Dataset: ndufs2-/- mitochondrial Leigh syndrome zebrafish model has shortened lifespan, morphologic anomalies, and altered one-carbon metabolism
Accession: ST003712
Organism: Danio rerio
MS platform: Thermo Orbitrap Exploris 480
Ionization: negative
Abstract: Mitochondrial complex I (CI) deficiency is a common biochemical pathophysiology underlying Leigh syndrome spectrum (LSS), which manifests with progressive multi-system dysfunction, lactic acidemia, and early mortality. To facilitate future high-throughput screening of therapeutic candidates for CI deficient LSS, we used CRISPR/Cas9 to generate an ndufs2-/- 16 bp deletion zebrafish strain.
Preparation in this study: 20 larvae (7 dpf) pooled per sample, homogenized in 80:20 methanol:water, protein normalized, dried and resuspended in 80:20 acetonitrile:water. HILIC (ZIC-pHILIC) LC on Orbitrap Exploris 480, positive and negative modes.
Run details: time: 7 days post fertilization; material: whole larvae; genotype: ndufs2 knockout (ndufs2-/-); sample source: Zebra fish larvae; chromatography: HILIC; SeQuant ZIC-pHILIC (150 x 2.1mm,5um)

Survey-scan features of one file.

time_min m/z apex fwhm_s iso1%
2.96 111.020 2.3e6 34 6
2.98 194.050 2.2e5 66 -
2.98 332.175 1.3e5 6 -
3.00 137.941 1.3e6 99 -
3.00 173.082 9.3e5 86 -
3.00 169.000 1.7e5 67 -
3.00 255.237 1.5e5 16 -
3.00 220.066 1.4e5 99 -
3.00 166.063 1.3e5 87 -
3.03 227.068 1.2e6 59 10
3.03 339.201 6.2e5 103 -
3.03 196.065 3.4e5 104 -
3.03 599.322 3.4e5 104 32
3.03 158.912 2.4e5 142 -
3.03 270.074 2.3e5 54 -
3.05 124.992 2.3e6 6 -
3.05 523.256 5.0e5 83 35
3.05 149.995 3.7e5 168 -
3.05 231.975 3.1e5 21 -
3.05 547.296 2.2e5 59 -
3.05 748.532 1.4e5 59 -
3.07 178.074 2.2e5 62 -
3.07 127.004 1.6e5 13 -
3.10 211.993 1.8e5 67 -
3.12 162.078 2.1e6 43 -
3.12 166.055 1.3e6 112 -
3.12 184.002 9.9e5 87 -
3.12 175.062 5.2e5 14 -
3.12 182.989 2.6e5 149 -
3.12 222.099 1.4e5 33 -
3.17 176.984 2.2e5 84 -
3.17 99.957 1.3e5 129 -
3.17 147.030 1.3e5 100 -
3.19 253.087 5.9e5 109 -
3.19 246.058 4.7e5 110 -
3.19 128.933 4.5e5 23 -
3.19 135.013 3.6e5 39 -
3.19 287.089 1.9e5 64 -
3.19 264.048 1.6e5 47 -
3.19 144.067 1.5e5 70 -
3.19 215.093 1.4e5 39 -
3.22 198.054 9.2e5 44 8
3.22 96.960 3.7e5 16 -
3.22 298.157 1.7e5 96 -
3.22 506.891 1.6e5 80 -
3.22 544.846 1.5e5 99 -
3.22 127.004 1.4e5 10 -
3.22 197.023 1.3e5 44 -
3.24 127.041 1.6e5 40 -
3.27 126.905 1.6e5 116 -
3.29 200.052 3.4e5 40 -
3.29 305.217 2.6e5 92 -
3.29 571.290 1.4e5 11 -
3.29 164.036 1.3e5 96 -
3.29 526.836 1.3e5 77 -
3.31 126.936 5.7e5 23 -
3.31 184.062 1.3e5 52 -
3.34 205.084 3.3e5 42 -
3.34 163.081 1.6e5 43 -
3.34 145.015 1.5e5 106 -
3.36 114.937 5.4e5 10 -
3.38 161.082 5.7e5 62 -
3.38 173.046 4.1e5 60 -
3.38 162.983 2.5e5 168 -
3.38 181.010 1.7e5 97 -
3.38 95.981 1.5e5 94 -
3.38 95.014 1.2e5 132 -
3.41 263.045 1.5e6 57 -
3.41 297.154 6.7e5 100 -
3.41 265.042 4.7e5 59 -
3.41 94.925 4.1e5 106 -
3.41 312.173 3.0e5 103 -
3.43 460.911 1.9e5 109 -
3.43 252.074 1.8e5 96 -
3.48 149.993 1.2e6 86 -
3.48 184.938 1.8e5 84 -
3.48 227.967 1.4e5 102 -
3.48 185.155 1.3e5 87 -
3.50 165.967 3.5e5 89 -
3.50 278.090 1.5e5 79 -
3.50 183.977 1.5e5 87 -
3.53 270.103 8.2e5 114 -
3.53 154.948 7.5e5 100 -
3.53 189.985 6.4e5 73 -
3.53 205.959 4.3e5 87 -
3.53 261.135 1.8e5 24 -
3.53 267.145 1.6e5 76 -
3.55 311.170 1.7e6 104 -
3.55 92.928 5.8e5 119 -
3.55 143.035 4.9e5 20 -
3.55 747.500 4.6e5 110 46
3.55 130.015 3.7e5 40 -
3.55 130.958 2.9e5 64 -
3.55 293.180 2.6e5 72 -
3.55 227.093 2.3e5 11 -
3.55 199.062 2.3e5 64 -
3.55 208.972 1.8e5 77 -
3.55 340.204 1.6e5 109 -
3.55 215.020 1.4e5 47 -
3.55 474.927 1.2e5 97 -
3.58 116.929 1.1e6 89 -
3.58 136.943 5.7e5 47 -
3.58 266.152 4.6e5 82 -
3.58 208.073 3.4e5 107 -
3.58 207.951 3.3e5 70 -
3.58 232.925 2.8e5 66 -
3.58 127.004 2.1e5 14 -
3.58 211.098 1.7e5 64 -
3.58 110.940 1.6e5 109 -
3.58 270.936 1.3e5 73 -
3.58 225.922 1.2e5 44 -
3.60 114.937 5.6e5 21 -
3.60 173.958 3.5e5 97 -
3.60 208.935 1.6e5 77 -
3.60 313.999 1.5e5 49 -
3.60 156.002 1.3e5 102 -
3.60 255.237 1.2e5 23 -
3.62 129.008 5.7e5 96 -
3.62 138.988 3.3e5 20 -
3.62 194.906 2.2e5 31 -
3.62 330.920 1.2e5 49 -
3.65 129.014 1.7e6 93 -
3.65 106.987 3.3e5 99 -
3.65 174.955 2.6e5 102 -
3.65 121.032 2.3e5 21 -
3.65 127.004 2.1e5 6 -
3.65 248.970 1.4e5 10 -
3.67 159.103 4.9e5 63 -
3.67 169.099 4.8e5 119 -
3.67 231.996 4.7e5 57 -
3.67 236.097 4.7e5 103 -
3.67 291.201 2.9e5 93 -
3.67 229.039 2.8e5 29 -
3.67 232.980 2.4e5 97 -
3.67 294.180 2.3e5 90 -
3.67 292.017 1.7e5 26 -
3.67 703.473 1.6e5 82 -
3.67 117.929 1.6e5 56 -
3.67 154.088 1.4e5 114 -
3.67 332.940 1.2e5 59 -
3.69 168.003 9.0e5 92 -
3.69 192.998 8.7e5 60 -
3.69 316.966 6.9e5 50 -
3.69 159.067 4.3e5 27 -
3.69 257.240 1.7e5 76 -
3.69 398.969 1.6e5 34 -
3.69 118.970 1.5e5 100 -
3.69 139.004 1.3e5 69 -
3.69 221.083 1.3e5 102 -
3.72 128.012 4.5e5 17 -
3.72 223.925 3.1e5 93 -
3.74 165.020 1.1e6 102 -
3.74 157.051 8.5e5 14 -
3.74 188.093 6.8e5 69 -
3.74 99.009 6.5e5 37 -
3.74 237.125 2.7e5 112 -
3.74 352.943 2.6e5 30 -
3.74 508.888 2.2e5 52 -
3.74 113.061 1.7e5 13 -
3.74 137.036 1.6e5 102 -
3.74 187.048 1.3e5 87 -
3.74 319.232 1.3e5 19 -
3.77 185.969 1.4e6 77 -
3.77 430.010 1.4e6 27 10
3.77 124.002 7.9e5 155 -
3.77 309.172 5.0e5 99 -
3.77 187.966 4.8e5 47 -
3.77 277.185 3.6e5 94 -
3.77 330.205 3.6e5 19 -
3.77 192.034 3.5e5 49 -
3.77 212.988 3.2e5 76 -
3.77 242.177 2.5e5 119 -
3.77 254.962 2.3e5 80 -
3.77 112.016 2.2e5 103 -
3.77 125.025 2.2e5 43 -
3.77 199.062 2.1e5 27 -
3.77 546.283 2.0e5 16 -
3.77 492.875 1.9e5 21 -
3.77 119.060 1.9e5 34 -
3.77 496.869 1.8e5 107 -
3.77 87.045 1.7e5 23 -
3.77 229.156 1.3e5 79 -
3.77 224.999 1.3e5 40 -
3.77 792.548 1.3e5 27 -
3.77 293.055 1.2e5 49 -
3.79 210.014 1.3e6 53 -
3.79 300.992 1.0e6 40 -
3.79 201.943 5.2e5 70 -
3.79 339.099 5.2e5 79 -
3.79 223.002 3.5e5 49 -
3.79 236.106 3.2e5 97 -
3.79 210.984 3.0e5 82 -
3.79 226.997 2.6e5 93 -
3.79 361.013 2.3e5 34 -
3.79 198.955 2.2e5 64 -
3.79 221.155 2.1e5 110 -
3.79 193.088 1.9e5 101 -
3.79 213.016 1.6e5 77 -
3.79 266.071 1.4e5 60 -
3.81 294.984 1.3e6 39 8
